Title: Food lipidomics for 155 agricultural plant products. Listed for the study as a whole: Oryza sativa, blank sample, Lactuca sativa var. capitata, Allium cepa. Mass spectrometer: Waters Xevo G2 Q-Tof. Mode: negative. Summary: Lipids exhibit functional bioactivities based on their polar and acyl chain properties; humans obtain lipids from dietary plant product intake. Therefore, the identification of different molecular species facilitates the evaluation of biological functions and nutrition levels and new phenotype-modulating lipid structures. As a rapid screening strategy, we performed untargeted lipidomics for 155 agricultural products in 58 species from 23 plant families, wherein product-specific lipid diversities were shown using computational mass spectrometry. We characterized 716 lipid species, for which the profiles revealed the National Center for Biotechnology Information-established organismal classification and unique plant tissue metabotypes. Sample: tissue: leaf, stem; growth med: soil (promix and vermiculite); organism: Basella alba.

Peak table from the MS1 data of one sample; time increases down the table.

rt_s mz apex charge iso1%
163 987.551 7.7e2 - -
163 805.505 2.8e2 - -
164 762.268 2.5e2 - -
164 996.563 2.4e2 - -
164 322.712 2.2e2 - -
164 221.842 5.2e2 - -
164 1004.550 7.8e2 1 96
164 951.576 7.8e2 1 63
164 1033.577 3.0e2 - -
164 857.459 2.8e2 - -
164 162.841 2.8e2 - -
164 839.476 5.7e2 1 50
164 949.564 5.3e2 - -
164 731.460 5.3e2 - -
164 969.566 4.6e2 - -
164 760.255 3.0e2 - -
165 852.515 3.2e2 1 74
165 949.549 2.5e2 - -
165 866.488 6.3e2 - -
165 255.827 5.6e2 - -
165 693.454 4.4e2 - -
165 986.552 2.3e2 - -
165 669.451 7.1e2 - -
165 831.496 5.2e2 - -
165 989.548 4.1e2 - -
165 121.041 3.2e2 - -
165 1066.552 2.9e2 - -
165 646.429 2.7e2 - -
165 762.260 2.6e2 - -
165 635.396 2.4e2 - -
165 695.459 5.4e2 1 26
166 101.937 2.3e2 - -
166 144.924 2.2e2 - -
166 850.517 7.6e2 - -
166 670.464 4.0e2 - -
166 261.895 2.7e2 - -
166 840.504 2.3e2 - -
166 223.841 2.5e2 - -
167 867.487 2.8e2 - -
167 841.494 4.7e2 - -
